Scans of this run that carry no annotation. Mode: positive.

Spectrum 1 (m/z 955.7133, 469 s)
- Intense, 30-100%: 233.1132 489.3524 490.3531 953.6643
- Moderate, 10-30%: 491.3651
- Faint, 0-10%: 234.1154 235.1283

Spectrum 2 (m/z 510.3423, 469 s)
- Intense, 30-100%: 467.3489 510.3410
- Moderate, 10-30%: 468.3465 507.3341 508.3582
- Faint, 0-10%: 111.0728 124.8614 129.9925 165.0880 173.0903 211.1363 227.1262 237.1447 246.1487 256.9818 259.1769 267.1569 267.2567 288.7514 323.2938 371.1609 392.2269 414.1656 423.3618 455.3590 463.3585 470.3634 507.3684

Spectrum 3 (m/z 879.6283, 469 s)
- Intense, 30-100%: 233.1140 234.1206 489.3517 490.3533 491.3640 877.5825
- Moderate, 10-30%: 165.1366 227.9570 241.1021 242.0479 251.1279 377.2037 390.1856 391.2705 421.2247 477.3555 485.3098 531.3483 533.3829 559.4249 583.3130 601.3936 659.4899 759.5410 789.4954 841.8102 875.5777 876.5919

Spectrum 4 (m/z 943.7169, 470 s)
- Intense, 30-100%: 477.3516 478.3545
- Moderate, 10-30%: 233.1147 479.3665
- Faint, 0-10%: 489.3515 941.5796 941.6461

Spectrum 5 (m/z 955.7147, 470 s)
- Intense, 30-100%: 233.1152 489.3510 490.3565 491.3648 953.6682
- Moderate, 10-30%: 234.1179 235.1220 477.3527 492.3658 617.4146
- Faint, 0-10%: 159.9045 231.1026 363.2165 421.2173 445.2825 449.2398 478.3444 504.3814 505.3509 517.3901 573.4189 589.4043 606.4661 617.4605 655.3653 951.6851 953.2298 953.7784

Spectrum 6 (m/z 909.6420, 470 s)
- Intense, 30-100%: 909.6467
- Moderate, 10-30%: 489.3542
- Faint, 0-10%: 129.9880 177.1321 191.1036 207.1364 226.9447 233.1150 309.1714 338.1082 345.2116 383.2020 417.2481 429.2562 438.8357 447.3429 448.3445 449.3156 455.3468 460.3842 462.3447 491.3581 571.3467 615.4113 616.4117 630.3792 905.6476 907.5983

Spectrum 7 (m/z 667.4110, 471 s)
- Intense, 30-100%: 599.4230 665.4820
- Moderate, 10-30%: 107.0868 205.1664 315.1651 353.1890 353.2345 409.2098 409.2397 415.1942 600.4304 601.4236 602.4186 621.4185 622.4074 649.5394 663.4532 664.4770
- Faint, 0-10%: 97.0674 171.9777 261.1072 281.1421 303.1626 351.1757 351.2390 413.1885 434.3276 629.3860

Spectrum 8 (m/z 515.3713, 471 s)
- Intense, 30-100%: 233.1145 515.3719
- Moderate, 10-30%: 235.1277 261.1455
- Faint, 0-10%: 101.0599 108.0949 161.0997 172.1405 175.1066 200.1601 201.0924 203.1033 232.0116 233.1518 234.1216 241.1470 247.1060 249.1044 255.1095 263.1248 277.1373 279.0208 311.1487 457.3215 459.3383 468.3446 476.3310 511.9979

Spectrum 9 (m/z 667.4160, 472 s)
- Intense, 30-100%: 599.4293 600.4320 665.4915
- Moderate, 10-30%: 353.2068 409.2554 415.2060 601.4323 621.4084 622.4110 663.4493 664.4748 664.5411
- Faint, 0-10%: 105.0000 206.1344 233.1305 247.1873 327.9428 345.2133 354.2141 409.2188 413.1897 429.2441 505.3246 508.6154 525.3209 593.9066 637.9800 663.4821

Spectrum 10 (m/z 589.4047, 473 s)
- Intense, 30-100%: 589.4066
- Moderate, 10-30%: 333.1658
- Faint, 0-10%: 53.0771 69.9713 139.0418 165.0965 200.1709 207.0973 211.9356 212.1991 243.1519 249.1143 257.1712 265.0994 286.1232 307.1921 331.1495 332.1584 334.1635 335.1822 336.1731 345.2034 351.1767 370.8755 500.3692 545.4050 574.4388 587.3926

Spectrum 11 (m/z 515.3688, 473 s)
- Intense, 30-100%: 233.1162 261.1454
- Moderate, 10-30%: 234.1154 262.1493 513.3489 513.3989 515.3760
- Faint, 0-10%: 108.8879 111.0776 128.0642 135.1143 163.1096 176.9450 179.1393 226.8487 230.0978 235.0925 262.1763 303.2575 321.2464 331.2164 366.3134 371.2968 396.2917 415.6866 451.3643 464.5558 487.1494

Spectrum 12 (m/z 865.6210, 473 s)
- Intense, 30-100%: 865.6177
- Moderate, 10-30%: 862.5829 863.5914
- Faint, 0-10%: 175.1536 187.1066 201.1230 246.1499 257.1520 261.1502 283.3014 320.8723 384.7000 429.3338 521.3830 535.3459 538.3616 553.3769 569.3496 593.3869 613.9599 622.4440 778.1589 801.5634 842.3741 861.5657 862.5401 862.6365 863.4984

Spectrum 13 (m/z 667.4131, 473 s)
- Intense, 30-100%: 599.4260 600.4262 665.4855
- Moderate, 10-30%: 409.2490 603.4089 621.4061 664.4913
- Faint, 0-10%: 92.8956 137.0187 168.0711 177.0958 267.1647 317.1826 323.2024 353.2268 401.3030 406.2738 407.2400 415.1938 475.3757 506.3320 523.3405 566.3987 606.4543 648.4280 663.4708 663.5438 664.4335

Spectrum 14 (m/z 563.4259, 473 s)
- Intense, 30-100%: 307.1863 308.1917 561.4107
- Moderate, 10-30%: 107.8880 158.9724 178.1267 180.8387 183.1007 204.1404 207.1001 235.0346 249.1447 267.1257 277.1479 282.2849 291.1467 294.1777 297.1798 297.2244 305.1643 321.2357 325.1967 347.2347 407.3005 459.3587 505.2967 516.3209 561.3613

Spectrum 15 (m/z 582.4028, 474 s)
- Intense, 30-100%: 582.4022
- Faint, 0-10%: 139.0326 161.1375 210.1131 225.1103 233.1124 243.1737 261.1475 263.1678 268.2647 377.3092 379.7671 385.2272 407.0804 427.2932 446.7928 493.3492 494.7813 515.3723 517.3378 517.3892 527.3826 561.7778 562.3812 579.4231 579.9261 580.4319 580.8987

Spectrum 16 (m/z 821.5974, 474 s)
- Intense, 30-100%: 821.5923
- Moderate, 10-30%: 819.5576
- Faint, 0-10%: 83.0862 166.0579 169.0911 220.1131 226.9472 263.0951 283.2282 351.2188 361.2053 365.9942 375.2352 379.3255 393.2158 419.2441 465.2080 479.3691 509.3392 546.4343 547.3934 561.3065 663.4750 751.4020 804.6807 817.5503 818.4909 818.5463

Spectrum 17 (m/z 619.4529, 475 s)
- Intense, 30-100%: 335.1840 361.2369 582.3936 616.4240 617.4365 619.4477
- Moderate, 10-30%: 109.1144 124.0857 143.0876 155.1016 161.0971 233.1183 261.1476 262.1380 313.2671 319.1815 323.2123 333.1685 336.2269 337.1848 348.2178 361.1980 362.2036 363.2170 444.7902 496.3395 533.3841 583.4032

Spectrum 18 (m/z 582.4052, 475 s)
- Intense, 30-100%: 582.4051
- Faint, 0-10%: 151.1113 169.9201 197.0556 226.9551 233.1120 261.1433 267.1591 271.0150 329.1385 331.1444 365.1465 443.3164 471.8294 477.3514 509.8597 513.3049 515.3670 517.3820 545.3862 557.9825 559.2056 564.5591 579.4146 579.4252 580.4030 580.4333 580.8748

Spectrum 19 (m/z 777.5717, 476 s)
- Intense, 30-100%: 775.5366 777.5699
- Faint, 0-10%: 70.9899 149.0576 165.0998 184.0721 226.9467 248.8163 265.1416 267.1692 307.1483 321.1730 339.1704 345.2679 359.2138 393.3538 475.3478 485.1173 518.2908 519.2940 617.4263 663.4568 665.4609 761.5334 773.5221 773.5502 774.5170 776.0380

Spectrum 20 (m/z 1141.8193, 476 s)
- Intense, 30-100%: 1141.8157
- Faint, 0-10%: 147.0229 209.2212 242.1120 261.1533 319.2094 329.0356 336.1776 420.9063 430.9030 479.3663 499.3546 517.3799 573.3671 588.4254 589.4012 592.4285 635.4590 639.4541 647.4795 649.4472 651.9093 661.4637 863.4294 896.2940 1125.9242 1139.2690 1139.7218

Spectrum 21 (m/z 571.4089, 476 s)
- Intense, 30-100%: 315.1555 317.1695 569.3822
- Moderate, 10-30%: 113.0611 115.1135 173.1525 178.8980 193.1173 233.1160 234.0838 237.0704 246.0793 273.2029 311.2201 313.1446 314.1557 316.1635 317.0277 318.1741 327.0800 344.7508 347.2364 354.6827 395.3519 403.2273 427.3080 513.4581 550.6991

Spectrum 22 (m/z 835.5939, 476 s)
- Intense, 30-100%: 226.9516 833.5794 835.5918
- Moderate, 10-30%: 127.0810 158.9617 179.0683 235.1312 268.1126 300.1125 320.1689 337.1723 353.2260 362.9188 419.2109 442.2622 505.3580 535.3855 577.3044 579.3404 617.4180 647.4908 675.4528 731.5061 777.5566 778.5706 815.5332 831.5812 832.5595

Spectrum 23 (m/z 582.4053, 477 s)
- Intense, 30-100%: 582.4052
- Faint, 0-10%: 118.1212 517.3839 574.6783 574.8734 579.4221

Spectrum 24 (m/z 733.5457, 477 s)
- Intense, 30-100%: 733.5445
- Moderate, 10-30%: 731.5072
- Faint, 0-10%: 90.9874 193.1172 223.0932 226.9498 231.1285 234.1980 250.1543 279.1643 319.1920 338.6635 402.2354 403.2414 419.2720 440.1319 447.2777 477.3513 491.3778 623.4840 634.4103 663.4890 665.5061 667.3888 687.4435 729.5020 730.5179 730.5558

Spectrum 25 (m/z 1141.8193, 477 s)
- Intense, 30-100%: 1141.8186
- Faint, 0-10%: 207.0552 226.9513 235.1759 281.9387 337.2343 432.9278 470.4135 482.3225 488.8773 491.3696 503.3004 516.3774 517.3947 563.4089 589.4004 604.2797 615.4196 619.4585 633.4190 633.4581 644.4507 648.4239 797.5184 807.5004 880.3569 1068.5372 1138.6707

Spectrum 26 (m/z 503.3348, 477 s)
- Intense, 30-100%: 503.3364
- Moderate, 10-30%: 151.0354 173.0291 184.8763 186.8844 205.0885 206.0921 214.0085 218.0858 223.1208 233.1220 249.1459 251.0987 261.1581 265.1480 320.8772 347.2527 349.2735 361.6752 364.2968 368.3616 441.3342 460.2177 461.3403 501.3518 501.4020 501.4487
- Faint, 0-10%: 217.1148

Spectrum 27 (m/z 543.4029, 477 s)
- Intense, 30-100%: 261.1486 262.1484 543.4034
- Moderate, 10-30%: 95.0492 107.1009 118.8355 121.0962 163.1179 239.1569 289.1359 379.2646 479.3575 541.8392
- Faint, 0-10%: 111.0780 145.1027 159.1098 190.1854 263.1274 287.1209 292.2381 305.1664 308.1506 345.2419 355.0687 415.2222 434.4932 459.3308 482.3487

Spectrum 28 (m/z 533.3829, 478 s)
- Intense, 30-100%: 533.3824
- Faint, 0-10%: 109.1000 133.1411 134.1503 136.0548 149.0259 174.9752 196.0823 223.1389 225.1007 249.1067 249.1384 250.1206 251.1174 260.3002 275.1288 279.1559 280.1483 322.7496 354.7911 390.3341 405.3017 446.3315 493.3776 493.4208 515.3561 531.3577 531.4039

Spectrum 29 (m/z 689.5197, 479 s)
- Intense, 30-100%: 689.5164
- Moderate, 10-30%: 361.2330 433.2244 687.4494 687.4813
- Faint, 0-10%: 248.1358 265.1315 267.1197 305.1730 333.1649 347.1869 351.2168 362.2467 363.2662 391.2264 401.2406 407.2368 417.2218 419.2306 431.2407 431.3058 435.2271 503.3870 507.3768 653.8497 667.7828 686.5369 687.4598

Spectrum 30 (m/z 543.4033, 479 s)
- Intense, 30-100%: 261.1474 543.3970
- Moderate, 10-30%: 111.0821 161.8807 187.1453 204.0473 211.1322 224.8830 256.9265 262.1493 263.0988 291.1532 303.1523 319.1871 339.2233 365.1205 388.2978 402.3048 420.4612 429.3434 457.3210 475.1648 475.3252 517.3352 529.4405 541.3434 541.3904 541.8571

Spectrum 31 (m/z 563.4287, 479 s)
- Intense, 30-100%: 307.1880 563.4233
- Moderate, 10-30%: 205.0854 226.9556 287.7375 317.1747 491.2500 493.3891 560.9172 561.4129
- Faint, 0-10%: 78.9520 123.0448 123.9420 139.0798 158.9646 167.1448 195.0756 242.0405 249.1349 292.1936 293.1393 305.1867 305.1973 309.1828 371.1563 391.2658 409.2907 530.3423

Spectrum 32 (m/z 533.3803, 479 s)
- Intense, 30-100%: 533.3794
- Faint, 0-10%: 105.0625 157.0963 165.0521 173.0230 181.0498 207.0971 231.1009 249.1085 257.1199 265.1401 267.1222 274.1389 275.1315 275.1703 277.1438 278.1409 301.1727 330.2939 335.2234 369.1119 378.9413 406.4337 442.9207 463.2875 493.3934 530.3904 531.3575

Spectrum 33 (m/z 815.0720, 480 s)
- Intense, 30-100%: 815.0720
- Moderate, 10-30%: 811.5572 813.5564
- Faint, 0-10%: 142.8376 151.1349 159.0814 226.9496 314.7005 335.1855 349.1936 399.2498 431.3506 478.3520 500.3780 504.3694 533.3724 559.2819 559.3801 716.0895 748.5125 785.4976 787.0421 796.2064 811.5750 812.5040 812.5521 812.6005 813.0726

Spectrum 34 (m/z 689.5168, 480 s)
- Intense, 30-100%: 211.0927 226.9576 235.1282 333.1661 335.1774 361.2366 415.2068 433.2186 434.2189 434.2533 667.4450 671.4338 675.4904 686.4785 687.4756
- Moderate, 10-30%: 171.0486 206.1195 281.1498 302.2573 323.3523 347.3493 407.2352 429.2593 431.2088 435.2469 486.2891 504.3401 587.2313

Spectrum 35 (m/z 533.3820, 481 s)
- Intense, 30-100%: 533.3809
- Faint, 0-10%: 107.1005 109.1060 123.0560 129.9887 147.0802 189.1168 197.9715 209.1140 233.1485 249.1061 260.1712 275.1154 276.1679 277.1452 279.1573 280.1476 284.8802 335.2207 337.2367 341.2545 363.7947 392.9107 395.0262 520.3459 527.0398 531.3652 531.4431

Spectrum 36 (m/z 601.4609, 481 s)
- Intense, 30-100%: 601.4630
- Moderate, 10-30%: 345.2016 346.2014 533.3806 599.4284
- Faint, 0-10%: 128.9479 151.1327 167.1393 190.9753 212.1008 223.1265 233.1090 250.1062 275.1180 315.1280 343.1934 344.1884 346.2722 433.2573 442.3107 489.3774 492.5057 531.4561 543.3565 544.3814 587.3327 598.4030 599.5599

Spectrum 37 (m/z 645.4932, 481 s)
- Intense, 30-100%: 347.2203 643.4540 645.4843
- Moderate, 10-30%: 129.9887 135.0728 139.0771 141.0846 183.1001 209.0772 223.1443 278.1310 279.1732 281.1670 313.1684 317.1772 319.1894 321.1646 346.2426 359.1805 363.2187 389.2084 391.2374 392.2527 438.2800 443.2689 447.3097 643.3994 643.5118

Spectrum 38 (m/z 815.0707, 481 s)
- Intense, 30-100%: 815.0726
- Moderate, 10-30%: 811.5007 812.5449
- Faint, 0-10%: 180.0988 224.1375 226.9474 247.1057 255.0774 259.1939 310.2054 317.1733 322.6952 328.9150 333.2118 347.1892 453.3401 471.3023 489.2763 668.4399 685.4196 764.9200 775.5157 786.5283 788.2543 790.8637 793.1526 811.3979 811.5828

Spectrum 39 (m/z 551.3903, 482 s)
- Intense, 30-100%: 551.3925
- Moderate, 10-30%: 239.1279 549.3994
- Faint, 0-10%: 109.0914 113.9249 135.0497 148.1263 151.0789 158.1100 158.9588 188.1145 201.0864 237.0664 239.1714 254.0843 259.1747 291.1571 297.1472 314.2673 334.2380 364.1593 454.0640 463.3582 477.6680 487.3692 532.3532 533.4044 535.7077

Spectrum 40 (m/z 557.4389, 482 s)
- Intense, 30-100%: 557.4383
- Faint, 0-10%: 97.9970 148.0782 151.0768 151.1159 163.0365 182.1385 201.0954 209.1264 246.9438 271.1587 275.1781 279.1615 301.1410 303.1579 305.1846 317.1780 318.1663 319.1826 327.9648 330.7905 344.9128 435.3262 448.3629 477.3694 491.3606 539.3632 555.4023

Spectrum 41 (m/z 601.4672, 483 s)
- Intense, 30-100%: 345.2050 533.3815 599.4428 601.4627
- Moderate, 10-30%: 109.0647 123.0779 159.1247 187.9786 233.1157 316.1710 318.0584 319.1923 321.1656 343.1792 343.2104 344.1782 345.2674 346.2033 347.2138 412.3499 427.3516 458.2697 460.2940 515.3832 534.3878 541.4082 555.3872 587.4265

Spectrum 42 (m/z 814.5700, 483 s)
- Intense, 30-100%: 814.5729
- Faint, 0-10%: 191.0968 226.9422 257.2517 265.9628 303.1426 337.1082 351.2140 365.1395 405.3403 461.3483 487.3441 499.3397 501.3565 503.3655 503.4299 505.3640 533.3850 533.4452 536.3743 551.3817 676.4670 736.3210 811.5269 811.5677 812.5341 812.5514 812.5933

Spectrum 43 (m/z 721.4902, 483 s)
- Intense, 30-100%: 719.5047 721.4965
- Moderate, 10-30%: 87.8696 123.0845 153.0557 175.0410 267.1623 272.7392 338.1986 411.1918 411.2482 419.2470 531.4144 560.4646 717.4917 718.5034 719.3884
- Faint, 0-10%: 167.1114 225.1126 236.1463 237.1038 318.1768 349.2792 440.1731 534.3759 650.5129 683.5618 693.7134

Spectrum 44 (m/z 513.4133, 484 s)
- Intense, 30-100%: 513.4133
- Faint, 0-10%: 149.0939 177.1176 191.0116 191.1160 207.8799 211.8726 233.1204 251.1268 259.1402 261.1382 267.1624 274.1927 279.1508 287.0971 297.9458 318.2393 335.2758 373.8967 381.3079 403.2946 406.2030 457.3211 473.0952 484.3943 488.1830 511.3509 511.3950

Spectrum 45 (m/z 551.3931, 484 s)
- Intense, 30-100%: 551.3940
- Moderate, 10-30%: 107.0946 125.0603 142.1167 165.0945 179.0628 189.0940 193.1254 209.0834 227.0591 239.1310 239.1598 261.1415 264.1837 292.1733 295.1537 305.1418 321.0265 353.0330 385.2398 415.2793 417.2909 445.2903 531.4062 548.4052 549.4039
- Faint, 0-10%: 170.0184 175.1068

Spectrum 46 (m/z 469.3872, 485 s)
- Intense, 30-100%: 469.3876
- Faint, 0-10%: 129.9823 135.1241 187.0774 188.0878 201.0532 210.7887 236.2381 242.0994 243.7638 277.2901 283.1686 378.3549 380.9625 388.1570 389.2861 398.3264 399.2596 411.3291 413.1419 419.9967 427.3353 435.3015 439.3272 448.3968 461.7886 463.6835 467.2443

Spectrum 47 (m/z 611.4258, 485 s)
- Intense, 30-100%: 611.4261
- Faint, 0-10%: 109.0731 123.0360 149.1279 182.1252 191.1683 207.1324 219.2206 267.1169 267.1508 267.2632 269.9911 333.1584 345.2010 357.1587 405.3419 474.0084 525.1258 557.5875 598.5250 607.9608 608.4597 608.7554 609.0858 609.4257 609.7482 609.7783 609.8993

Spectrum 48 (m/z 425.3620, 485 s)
- Intense, 30-100%: 425.3607
- Moderate, 10-30%: 109.1021 119.0891 159.1147 217.2055 411.3580
- Faint, 0-10%: 93.0743 97.0662 109.0648 121.0655 121.1005 133.0966 135.1194 138.1668 139.9277 147.8413 155.0871 177.1256 191.1436 201.1295 209.1952 210.1281 213.1667 215.0277 275.2088 283.0448 289.2136 345.2084

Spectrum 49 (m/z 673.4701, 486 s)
- Intense, 30-100%: 317.1727 417.2266 673.4680
- Moderate, 10-30%: 261.1470 415.2071 418.2345 419.2387 517.3864 671.4661
- Faint, 0-10%: 99.8900 217.1293 263.1183 320.1921 373.2434 391.2108 399.2081 403.9140 416.2161 518.3903 519.4180 529.3950 531.4134 533.3823 639.4485 646.4786 647.4484 670.4517 670.4879

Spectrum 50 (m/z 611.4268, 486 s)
- Intense, 30-100%: 611.4270
- Faint, 0-10%: 233.1161 329.1353 359.1846 359.2239 395.3679 411.3732 435.3312 462.4946 475.9159 537.7924 551.3934 555.3929 603.6017 605.1848 605.9922 606.4819 608.4470 608.4660 608.7571 608.8200 609.0869 609.4285 609.5700 609.7562 609.9119

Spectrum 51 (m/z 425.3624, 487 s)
- Intense, 30-100%: 425.3587
- Moderate, 10-30%: 91.0577 107.0837 109.0982 135.0865 135.1181 137.1381 142.0777 147.1411 149.0971 149.1331 157.1049 163.1469 171.1192 172.0550 173.1451 175.1459 189.1231 201.1607 211.1558 239.1909 243.1715 243.2025 252.2251 271.1952 313.2472 365.1554 411.3685

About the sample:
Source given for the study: Homo sapiens
Instrument: maXis
Study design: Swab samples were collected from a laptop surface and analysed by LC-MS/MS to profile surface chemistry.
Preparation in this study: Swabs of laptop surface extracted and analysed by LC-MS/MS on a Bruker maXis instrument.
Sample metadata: setting: laptop surface; material: laptop surface swab
Dataset: laptop v3
Keywords: Laptop
Repository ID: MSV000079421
